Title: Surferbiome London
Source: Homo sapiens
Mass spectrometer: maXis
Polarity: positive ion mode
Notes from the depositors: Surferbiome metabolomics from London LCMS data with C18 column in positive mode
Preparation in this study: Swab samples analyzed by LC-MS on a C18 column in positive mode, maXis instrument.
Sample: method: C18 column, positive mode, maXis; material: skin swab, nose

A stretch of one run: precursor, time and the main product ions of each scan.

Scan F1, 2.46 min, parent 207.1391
strong (>30%): 119.086 149.095 173.136 207.140
medium (5-30%): 95.089 105.038 107.050 121.070 125.098 143.108 145.087 150.098 151.109 153.058 160.079 161.097 191.096 195.049

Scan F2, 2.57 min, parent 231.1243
strong (>30%): 157.087 213.114 231.124
medium (5-30%): 93.072 111.082 121.103 133.107 139.112 148.079 149.061 167.110 169.088 173.058 175.098 197.119 215.133 220.124 229.058

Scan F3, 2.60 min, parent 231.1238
strong (>30%): 107.090 112.012 149.061 151.072 151.136 157.085 167.107 170.090 173.065 175.094 183.068 185.118 192.815 193.058 195.099 213.116 221.149 231.125

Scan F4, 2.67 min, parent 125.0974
strong (>30%): 125.098
medium (5-30%): 79.055 81.068 83.053 83.088 91.128 94.076 97.104 97.122 98.108 107.088
weak (<5%): 97.033 107.108

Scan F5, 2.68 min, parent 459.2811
strong (>30%): 133.088 175.096 177.113 178.092 245.114 251.128 263.139 459.282
medium (5-30%): 89.059 107.088 142.054 186.131 201.101 217.062 253.139 345.144 374.138 375.755

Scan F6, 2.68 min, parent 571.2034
strong (>30%): 181.050 219.102
medium (5-30%): 139.077 167.073 182.058 184.074 237.109 237.142 241.069 249.117 319.120 325.091 337.100 337.125 343.106 365.137 369.232 517.170

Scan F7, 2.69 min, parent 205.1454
strong (>30%): 141.093
medium (5-30%): 97.066 123.081 142.095 187.134 205.144
weak (<5%): 188.139

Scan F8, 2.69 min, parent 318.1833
strong (>30%): 188.072 205.098 318.184
medium (5-30%): 86.098 99.043 130.067 141.098 143.107 149.062 150.066 155.106 159.103 165.093 183.105 189.075 263.166 265.144 283.156

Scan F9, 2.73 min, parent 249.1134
strong (>30%): 249.114
medium (5-30%): 117.071 129.068 135.086 159.081 167.072 173.103 187.074 188.094 189.092 199.073 213.111 213.151 215.159 216.075 217.088 231.123 232.144

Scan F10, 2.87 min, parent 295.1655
strong (>30%): 139.053 237.092 295.166
medium (5-30%): 121.042 151.040 157.120 177.056 183.083 211.073 229.118 259.090 277.134 277.151 277.178 279.101 279.140 286.083 293.135

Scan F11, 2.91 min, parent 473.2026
strong (>30%): 127.040 145.051 163.060
medium (5-30%): 103.041 146.053 173.060 185.096 215.069 215.111 233.079 239.117 247.079 257.120 275.130 307.102 455.192 470.284 473.205

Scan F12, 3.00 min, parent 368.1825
strong (>30%): 236.142
medium (5-30%): 133.103 137.098 191.143 209.157 218.130 219.134 237.144 349.199 368.181
weak (<5%): 135.080 165.131 173.133

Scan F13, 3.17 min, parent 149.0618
strong (>30%): 149.062
medium (5-30%): 105.034 106.041 107.047 121.119 131.089
weak (<5%): 108.086 131.016

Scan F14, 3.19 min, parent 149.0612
strong (>30%): 149.062
medium (5-30%): 105.035
weak (<5%): 106.074 131.086 132.003 134.112

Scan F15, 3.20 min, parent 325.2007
strong (>30%): 325.201
medium (5-30%): 99.045 107.085 109.064 128.077 153.090 165.091 207.141 223.133 227.143 230.071 287.117 291.158 291.197 307.155 308.187 309.210 323.184

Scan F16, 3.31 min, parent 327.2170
strong (>30%): 97.068 107.087 118.086 123.082 125.097 137.094 143.107 153.090 159.113 163.112 167.109 195.108 247.090 291.197 309.208 325.164 325.202 327.218

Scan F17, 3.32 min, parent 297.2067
strong (>30%): 99.044 107.050 107.087 121.103 125.100 135.083 153.091 157.081 159.115 183.100 195.101 211.076 211.134 212.143 244.171 252.149 263.129 279.157

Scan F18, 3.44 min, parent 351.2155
strong (>30%): 351.215
medium (5-30%): 133.103 143.086 145.103 149.097 161.137 190.093 211.128 233.114 287.208 291.181 303.204 315.185 330.157 333.206 341.196 349.158 349.197

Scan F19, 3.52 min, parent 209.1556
strong (>30%): 149.061
medium (5-30%): 105.035 127.078 133.104 151.112 153.094 167.144 191.147 209.155
weak (<5%): 99.044 154.097

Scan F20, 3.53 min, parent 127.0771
strong (>30%): 83.050 127.077
medium (5-30%): 81.069 83.064 97.069 99.049 99.087 108.042 109.099 119.936

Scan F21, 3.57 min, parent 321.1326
strong (>30%): 321.132
medium (5-30%): 95.087 107.052 109.105 125.097 139.114 141.094 149.055 153.091 166.084 243.129 249.151 258.186 287.087 304.187 304.230 305.176 319.151

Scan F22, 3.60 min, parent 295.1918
strong (>30%): 91.054 99.047 125.061 127.113 133.050 135.081 139.076 151.038 174.098 175.151 177.134 195.105 203.110 213.166 225.096 277.183 279.195 295.191

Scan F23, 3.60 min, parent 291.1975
strong (>30%): 99.048 109.103 123.118 149.061 153.092 163.109 169.091 171.009 173.098 187.112 193.009 195.101 215.144 219.156 248.157 273.187 274.188 291.199

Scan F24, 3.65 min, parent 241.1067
strong (>30%): 241.107
medium (5-30%): 79.057 99.045 107.086 111.084 164.079 168.062 173.134 181.079 191.143 207.141 209.155 213.049 219.121 223.136 223.165 225.149 232.083

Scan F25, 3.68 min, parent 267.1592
strong (>30%): 99.047 121.100 153.089 183.102 189.129 207.142 209.115 267.156
medium (5-30%): 107.057 125.063 139.077 153.142 189.165 233.127 249.152 250.156 251.167 260.138

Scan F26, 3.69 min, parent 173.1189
strong (>30%): 155.109
medium (5-30%): 95.087 109.103 119.086 127.113 137.098 156.111
weak (<5%): 173.118

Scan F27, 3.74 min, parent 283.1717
strong (>30%): 107.051 283.171
medium (5-30%): 108.055 133.068 147.081 189.130
weak (<5%): 119.086 193.125 267.165

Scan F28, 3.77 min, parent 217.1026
strong (>30%): 200.075
medium (5-30%): 91.055 105.034 134.104 155.018 179.005 201.076 217.105
weak (<5%): 139.050 152.117 168.067 205.078

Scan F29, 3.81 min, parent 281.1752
strong (>30%): 93.072 107.052 155.106 262.203 263.169 281.176
medium (5-30%): 127.113 133.097 141.103 164.116 177.089 181.091 205.049 209.120 245.158 265.147 271.140 279.199

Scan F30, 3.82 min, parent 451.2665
strong (>30%): 449.249 451.265
medium (5-30%): 140.082 143.105 145.174 151.073 185.122 209.120 227.130 233.079 245.144 273.150 417.229 431.230 432.241 433.245 433.250 435.267

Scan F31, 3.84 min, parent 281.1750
strong (>30%): 109.105 117.058 118.088 127.113 128.117 135.086 151.111 166.125 168.110 171.137 177.090 179.104 203.146 239.100 240.082 245.152 263.165 265.148

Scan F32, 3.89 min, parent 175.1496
strong (>30%): 95.087 113.100 115.077 119.050 129.091 133.104 141.103 143.074 147.122 152.076 156.108 156.134 157.085 163.030 164.084 167.035 175.150
medium (5-30%): 139.112

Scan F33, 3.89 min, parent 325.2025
strong (>30%): 97.066 115.075 119.086 128.081 135.083 148.121 151.110 207.099 223.137 241.072 263.171 271.165 279.203 305.172 307.151 309.208 323.196 325.203

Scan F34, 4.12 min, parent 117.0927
strong (>30%): 81.072 117.092

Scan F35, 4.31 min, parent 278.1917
strong (>30%): 233.135 278.193
medium (5-30%): 91.058 105.071 109.102 117.071 155.088 178.082 191.087 203.082 204.093 205.102 218.110 234.140
weak (<5%): 92.057 129.084 165.067 243.215

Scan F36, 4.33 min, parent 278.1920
strong (>30%): 278.192
medium (5-30%): 105.071 109.072 151.116 155.089 157.101 179.087 191.089 192.088 203.086 205.100 218.110 219.124 231.118 233.135 234.135 261.185 262.181

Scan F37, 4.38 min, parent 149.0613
strong (>30%): 149.061
medium (5-30%): 105.035
weak (<5%): 75.027 103.043 106.023 106.041 107.086 112.084 119.091 124.115 125.940 125.964 131.086 138.059

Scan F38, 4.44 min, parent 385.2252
strong (>30%): 129.060 143.107 144.109 157.093 161.103 161.135 163.109 165.128 167.106 251.136 278.193 293.211 309.204 349.217 349.234 352.252 369.227 385.221

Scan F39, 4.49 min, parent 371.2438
strong (>30%): 110.104 116.863 132.104 133.108 151.113 165.108 199.137 211.135 216.127 229.141 293.215 335.221 337.231 353.234 355.205 355.253 369.197 371.244

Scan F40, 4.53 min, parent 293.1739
strong (>30%): 93.071 121.075 124.048 133.072 139.009 143.109 157.103 159.090 165.088 173.095 173.130 183.107 235.166 267.168 275.166 275.199 277.212 293.177

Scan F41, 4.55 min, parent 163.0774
strong (>30%): 105.035 163.077
medium (5-30%): 84.899 106.038 120.089 131.050 135.065 151.065
weak (<5%): 143.998

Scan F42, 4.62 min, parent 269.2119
strong (>30%): 251.203 269.215
medium (5-30%): 95.087 109.099 121.071 127.112 151.080 159.019 161.129 162.098 167.105 233.186 235.172 250.074 251.167 252.207 253.211 260.111

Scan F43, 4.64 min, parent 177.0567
strong (>30%): 149.025
medium (5-30%): 150.028 177.058

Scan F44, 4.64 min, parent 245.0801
strong (>30%): 245.080
medium (5-30%): 138.136 161.105 171.085 205.101 211.132 211.193 223.090 227.128 234.120 235.080
weak (<5%): 96.873 109.103 171.137 185.135 191.144 224.127 229.161

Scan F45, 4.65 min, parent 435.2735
strong (>30%): 435.272
medium (5-30%): 227.128 245.081 399.238 433.213 433.257
weak (<5%): 137.099 170.140 183.225 185.119 193.078 229.144 233.078 245.139 335.186 415.251 417.255 419.267

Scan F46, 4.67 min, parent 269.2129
strong (>30%): 97.100 109.103 110.066 111.086 133.103 139.077 149.062 173.132 185.094 191.149 207.102 207.176 242.154 251.122 251.205 253.184 267.179 269.213

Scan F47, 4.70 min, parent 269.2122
strong (>30%): 87.046 111.084 113.062 143.069 156.075 163.117 166.103 167.145 197.135 215.180 233.193 234.113 235.171 235.210 250.196 251.203 251.267 269.212

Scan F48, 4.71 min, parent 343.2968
strong (>30%): 240.234
medium (5-30%): 163.077 241.237 343.297
weak (<5%): 105.034

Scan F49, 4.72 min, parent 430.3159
strong (>30%): 95.084 99.048 125.097 141.094 189.130 227.129 243.161 244.167 245.138 257.144 283.152 377.272 395.280 396.282 411.233 413.262 414.250 430.312

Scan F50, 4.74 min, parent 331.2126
strong (>30%): 149.061
medium (5-30%): 97.103 105.034 125.098 150.064 171.103 189.113 313.202
weak (<5%): 107.087 137.098 277.216 279.192 279.236 297.170 315.120

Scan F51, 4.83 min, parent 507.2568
strong (>30%): 261.112
medium (5-30%): 125.096 165.089 211.094 262.115 269.137 505.310
weak (<5%): 151.071 163.116 184.073 191.146 192.112 215.138 229.164 453.339

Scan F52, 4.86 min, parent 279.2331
strong (>30%): 96.092 97.108 107.089 121.069 133.102 151.075 151.110 173.132 183.104 191.086 209.153 233.133 243.209 258.106 260.212 263.165 279.235
medium (5-30%): 105.074

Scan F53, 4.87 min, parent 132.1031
strong (>30%): 86.098 132.102
medium (5-30%): 83.019 96.096 100.031 113.058 113.964 114.917 129.833

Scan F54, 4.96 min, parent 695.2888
strong (>30%): 695.289
medium (5-30%): 169.102 184.075 185.116 195.117 253.159 254.164 293.205 295.155 395.183 455.213 515.221 575.248 635.269 636.268 692.327 693.385
weak (<5%): 149.099

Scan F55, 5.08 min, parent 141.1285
strong (>30%): 81.070 95.085 97.066 116.989 123.079 123.118 141.131
medium (5-30%): 83.051 96.877 124.139

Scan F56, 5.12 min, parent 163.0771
strong (>30%): 105.035 163.077
medium (5-30%): 84.959 91.056 106.043 121.003 129.075 130.046 143.996 145.088 151.075

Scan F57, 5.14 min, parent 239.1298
strong (>30%): 105.035 163.077
medium (5-30%): 117.092 123.043 164.081 239.129

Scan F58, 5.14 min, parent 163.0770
strong (>30%): 105.035 163.077
medium (5-30%): 74.919 106.035 123.045
weak (<5%): 105.929

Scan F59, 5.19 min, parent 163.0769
strong (>30%): 105.034 163.076
medium (5-30%): 74.958 101.025 105.071 136.086 143.955
weak (<5%): 125.986

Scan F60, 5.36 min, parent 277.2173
strong (>30%): 105.073 233.131 277.218
medium (5-30%): 117.067 141.023 147.085 166.078 170.106 172.061 173.132 217.100 249.044 255.062 256.149 259.205 265.106 268.189 268.740
